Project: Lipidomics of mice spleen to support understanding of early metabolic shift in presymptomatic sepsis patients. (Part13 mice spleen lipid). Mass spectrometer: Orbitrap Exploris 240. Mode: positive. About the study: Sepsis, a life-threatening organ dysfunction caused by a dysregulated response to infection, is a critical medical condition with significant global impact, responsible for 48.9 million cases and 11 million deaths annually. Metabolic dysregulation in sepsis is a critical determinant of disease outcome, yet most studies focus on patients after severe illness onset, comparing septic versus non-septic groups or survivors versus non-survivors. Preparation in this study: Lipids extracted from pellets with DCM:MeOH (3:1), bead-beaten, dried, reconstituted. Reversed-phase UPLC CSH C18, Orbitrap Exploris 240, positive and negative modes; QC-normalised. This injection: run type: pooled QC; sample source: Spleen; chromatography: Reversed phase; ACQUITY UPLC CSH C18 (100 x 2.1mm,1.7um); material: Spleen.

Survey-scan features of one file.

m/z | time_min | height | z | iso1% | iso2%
281.052 | 4.17 | 2.0e6 | - | - | -
623.235 | 4.17 | 1.3e6 | - | - | -
356.070 | 4.17 | 1.2e6 | - | - | -
580.195 | 4.17 | 1.0e6 | - | - | -
1006.766 | 4.17 | 9.0e5 | 1 | 96 | -
622.237 | 4.17 | 8.8e5 | - | - | -
652.284 | 4.17 | 8.8e5 | - | - | -
357.067 | 4.17 | 5.8e5 | - | - | -
341.108 | 4.17 | 5.5e5 | - | - | -
300.145 | 4.17 | 4.7e5 | - | - | -
503.887 | 4.18 | 3.4e6 | 2 | 72 | -
850.178 | 4.19 | 2.9e6 | 1 | 65 | 54
657.228 | 4.19 | 2.1e6 | 1 | 65 | -
649.124 | 4.19 | 1.4e6 | 1 | 50 | 38
595.161 | 4.19 | 8.9e5 | - | - | -
633.150 | 4.20 | 1.2e6 | 1 | 65 | -
670.241 | 4.21 | 2.6e6 | 1 | 66 | 44
732.186 | 4.21 | 5.6e5 | - | - | -
431.068 | 4.24 | 8.1e5 | 1 | 39 | 20
653.124 | 4.24 | 8.1e5 | 1 | 55 | 30
880.262 | 4.24 | 6.8e5 | 1 | 86 | 77
852.230 | 4.25 | 5.0e6 | 1 | 81 | 67
778.210 | 4.25 | 9.7e5 | 1 | 73 | 65
856.227 | 4.25 | 8.9e5 | 1 | 35 | 14
806.243 | 4.25 | 7.4e5 | 1 | 73 | 48
758.276 | 4.27 | 5.5e6 | 1 | 71 | 52
744.261 | 4.27 | 3.7e6 | 1 | 65 | 47
723.143 | 4.27 | 3.5e6 | 1 | 65 | 56
707.169 | 4.27 | 3.4e6 | 1 | 61 | 49
505.087 | 4.27 | 3.4e6 | 1 | 41 | 28
595.136 | 4.27 | 1.9e6 | - | - | -
670.178 | 4.27 | 1.7e6 | 1 | 46 | 16
521.118 | 4.28 | 1.4e6 | 1 | 43 | 35
812.544 | 4.29 | 2.1e6 | 1 | 54 | 16
538.181 | 4.30 | 4.1e6 | 1 | 45 | 31
795.517 | 4.30 | 5.1e5 | 1 | 51 | -
223.064 | 4.31 | 1.4e6 | - | - | -
656.190 | 4.31 | 6.9e5 | 1 | 62 | 41
431.104 | 4.31 | 5.3e5 | 1 | 43 | -
598.149 | 4.33 | 2.2e6 | 1 | 53 | 38
809.224 | 4.33 | 2.0e6 | - | - | -
926.249 | 4.34 | 1.5e6 | 1 | 89 | 76
711.111 | 4.34 | 5.1e5 | - | - | -
698.499 | 4.35 | 7.1e5 | 1 | 42 | -
726.531 | 4.36 | 2.5e6 | 1 | 53 | 15
850.178 | 4.36 | 2.1e6 | 1 | 69 | 67
670.468 | 4.36 | 1.6e6 | 1 | 45 | -
878.210 | 4.36 | 8.7e5 | 1 | 83 | 80
712.112 | 4.36 | 4.8e5 | - | - | -
715.251 | 4.38 | 3.3e6 | 1 | 63 | 30
864.194 | 4.38 | 7.5e5 | 1 | 67 | 65
838.559 | 4.38 | 5.1e5 | 1 | 49 | -
843.077 | 4.38 | 4.9e5 | - | - | -
313.114 | 4.38 | 4.8e5 | - | - | -
714.250 | 4.39 | 4.0e6 | - | - | -
429.089 | 4.39 | 2.1e6 | 1 | 46 | 19
727.143 | 4.40 | 6.6e6 | 1 | 60 | 48
783.110 | 4.40 | 5.2e6 | 1 | 70 | 62
804.227 | 4.40 | 4.3e6 | 1 | 64 | 53
818.242 | 4.40 | 2.7e6 | 1 | 80 | 75
788.196 | 4.40 | 1.6e6 | - | - | -
789.196 | 4.40 | 1.3e6 | - | - | -
776.194 | 4.40 | 6.0e5 | 1 | 63 | -
713.112 | 4.40 | 5.0e5 | 1 | 38 | -
853.231 | 4.41 | 3.0e6 | 1 | 85 | -
767.135 | 4.41 | 1.2e6 | 1 | 58 | 51
503.887 | 4.41 | 1.0e6 | 2 | 84 | -
808.223 | 4.42 | 2.7e6 | - | - | -
745.154 | 4.42 | 2.6e6 | 1 | 75 | 52
822.237 | 4.42 | 9.4e5 | 1 | 65 | 41
632.224 | 4.42 | 5.0e5 | 1 | 49 | 33
464.131 | 4.42 | 4.8e5 | - | - | -
836.253 | 4.43 | 4.4e6 | 1 | 79 | 57
788.543 | 4.43 | 2.3e6 | 1 | 48 | -
810.221 | 4.43 | 1.4e6 | 1 | 54 | -
771.517 | 4.43 | 8.3e5 | 1 | 45 | -
785.147 | 4.43 | 8.2e5 | - | - | -
786.148 | 4.43 | 6.7e5 | 1 | 72 | 41
577.126 | 4.43 | 5.9e5 | - | - | -
801.120 | 4.43 | 5.9e5 | 1 | 64 | 56
684.203 | 4.43 | 5.1e5 | - | - | -
758.276 | 4.44 | 6.6e6 | 1 | 75 | 49
239.095 | 4.46 | 2.4e6 | - | - | -
536.170 | 4.46 | 1.4e6 | 1 | 51 | -
972.164 | 4.47 | 5.2e6 | 1 | 91 | 93
535.170 | 4.47 | 2.2e6 | - | - | -
221.084 | 4.47 | 2.0e6 | - | - | -
1028.226 | 4.47 | 2.0e6 | 1 | 86 | 74
926.249 | 4.47 | 1.2e6 | 1 | 86 | 73
223.059 | 4.47 | 4.7e5 | - | - | -
375.096 | 4.47 | 4.6e5 | - | - | -
422.399 | 4.48 | 1.6e6 | 1 | 35 | -
573.125 | 4.48 | 5.8e5 | 1 | 48 | 48
580.228 | 4.49 | 3.6e6 | 1 | 54 | 35
431.068 | 4.49 | 1.8e6 | 1 | 39 | 30
506.087 | 4.50 | 6.8e5 | - | - | -
857.614 | 4.50 | 6.6e5 | - | - | -
801.552 | 4.52 | 7.0e6 | 1 | 55 | 18
822.481 | 4.52 | 4.3e6 | 1 | 55 | 25
829.584 | 4.52 | 3.0e6 | 1 | 46 | 18
714.249 | 4.53 | 2.4e6 | - | - | -
843.601 | 4.53 | 6.2e5 | - | - | -
715.251 | 4.54 | 1.9e6 | 1 | 54 | 29
836.200 | 4.55 | 2.5e6 | 1 | 77 | 80
633.092 | 4.55 | 1.5e6 | 1 | 52 | 50
1000.194 | 4.55 | 1.3e6 | 1 | 77 | 101
762.217 | 4.55 | 8.9e5 | 1 | 54 | 59
823.604 | 4.55 | 8.0e5 | - | - | -
299.062 | 4.56 | 6.6e6 | - | - | -
654.210 | 4.56 | 3.5e6 | 1 | 54 | 34
751.619 | 4.56 | 3.3e6 | 1 | 44 | 15
376.313 | 4.56 | 2.7e6 | 2 | 65 | -
614.096 | 4.56 | 2.4e6 | 1 | 24 | -
638.179 | 4.56 | 1.9e6 | - | - | -
281.051 | 4.56 | 1.3e6 | 1 | 22 | -
639.180 | 4.56 | 1.3e6 | - | - | -
225.043 | 4.56 | 9.8e5 | - | - | -
614.077 | 4.56 | 8.7e5 | - | - | -
824.607 | 4.56 | 7.1e5 | - | - | -
297.082 | 4.57 | 4.4e6 | 1 | 24 | 15
355.070 | 4.57 | 4.3e6 | 1 | 27 | 20
613.098 | 4.57 | 3.0e6 | - | - | -
300.061 | 4.57 | 1.7e6 | - | - | -
203.086 | 4.57 | 1.5e6 | - | - | -
373.081 | 4.57 | 1.2e6 | 1 | 28 | -
892.261 | 4.57 | 9.3e5 | 1 | 46 | -
301.059 | 4.57 | 9.2e5 | - | - | -
614.246 | 4.57 | 7.7e5 | - | - | -
227.022 | 4.57 | 5.5e5 | - | - | -
285.010 | 4.57 | 5.5e5 | - | - | -
626.180 | 4.59 | 1.3e6 | 1 | 55 | -
896.165 | 4.59 | 9.0e5 | 1 | 67 | 58
554.442 | 4.60 | 4.3e6 | 1 | 38 | 8
778.209 | 4.60 | 2.0e6 | 1 | 58 | 49
834.273 | 4.60 | 1.3e6 | 1 | 79 | 42
585.349 | 4.60 | 5.3e5 | - | - | -
658.439 | 4.61 | 1.0e6 | - | - | -
832.510 | 4.61 | 5.2e5 | 1 | 42 | -
799.140 | 4.63 | 7.6e5 | 1 | 68 | 68
657.228 | 4.63 | 4.7e5 | - | - | -
743.174 | 4.64 | 3.1e6 | 1 | 67 | 53
806.242 | 4.64 | 3.0e6 | 1 | 76 | 58
490.232 | 4.64 | 2.8e6 | 1 | 38 | 24
653.124 | 4.64 | 1.5e6 | 1 | 57 | 43
783.165 | 4.64 | 1.3e6 | 1 | 74 | 55
820.259 | 4.64 | 8.5e5 | 1 | 71 | 52
656.226 | 4.64 | 6.6e5 | - | - | -
855.229 | 4.64 | 5.3e5 | - | - | -
554.175 | 4.65 | 1.1e6 | 1 | 53 | -
888.576 | 4.67 | 5.2e5 | 1 | 66 | -
927.250 | 4.69 | 1.2e6 | 1 | 84 | 42
580.228 | 4.70 | 3.3e6 | 1 | 50 | 42
579.105 | 4.70 | 1.4e6 | - | - | -
926.249 | 4.70 | 1.2e6 | - | - | -
760.202 | 4.70 | 9.5e5 | - | - | -
759.205 | 4.70 | 8.7e5 | - | - | -
535.169 | 4.72 | 2.1e6 | - | - | -
790.248 | 4.73 | 4.7e6 | - | - | -
268.978 | 4.74 | 6.7e6 | - | - | -
519.139 | 4.74 | 6.2e6 | - | - | -
520.139 | 4.74 | 4.1e6 | - | - | -
801.158 | 4.74 | 4.0e6 | - | - | -
281.051 | 4.76 | 4.6e6 | - | - | -
785.185 | 4.76 | 4.4e6 | - | - | -
762.214 | 4.76 | 2.9e6 | - | - | -
758.220 | 4.76 | 2.8e6 | - | - | -
315.093 | 4.76 | 2.8e6 | - | - | -
341.018 | 4.76 | 2.7e6 | - | - | -
297.082 | 4.77 | 6.4e6 | 1 | 31 | -
504.108 | 4.77 | 6.1e6 | - | - | -
300.061 | 4.77 | 4.9e6 | - | - | -
822.278 | 4.77 | 3.5e6 | - | - | -
248.059 | 4.77 | 2.7e6 | - | - | -
431.086 | 4.77 | 2.4e6 | - | - | -
269.978 | 4.77 | 1.7e6 | - | - | -
802.247 | 4.78 | 4.9e6 | - | - | -
308.026 | 4.78 | 4.5e6 | - | - | -
777.379 | 4.78 | 3.8e6 | - | - | -
761.210 | 4.78 | 3.5e6 | - | - | -
505.105 | 4.78 | 3.3e6 | - | - | -
301.058 | 4.78 | 2.6e6 | - | - | -
285.010 | 4.79 | 7.0e6 | - | - | -
784.186 | 4.79 | 6.9e6 | - | - | -
430.089 | 4.79 | 3.9e6 | - | - | -
227.022 | 4.79 | 3.7e6 | - | - | -
827.244 | 4.79 | 2.8e6 | - | - | -
415.037 | 4.79 | 2.7e6 | - | - | -
836.294 | 4.80 | 6.0e6 | 1 | 57 | -
792.245 | 4.81 | 3.1e6 | - | - | -
791.249 | 4.82 | 2.3e6 | - | - | -
698.499 | 4.83 | 1.7e6 | - | - | -
555.173 | 4.83 | 1.1e6 | - | - | -
912.197 | 4.86 | 3.6e6 | 1 | 89 | 64
573.126 | 4.86 | 2.0e6 | 1 | 41 | -
376.314 | 4.86 | 1.5e6 | - | - | -
838.559 | 4.86 | 1.3e6 | 1 | 57 | -
557.152 | 4.86 | 9.0e5 | - | - | -
793.248 | 4.86 | 8.9e5 | - | - | -
615.162 | 4.86 | 7.8e5 | - | - | -
852.234 | 4.86 | 6.5e5 | - | - | -
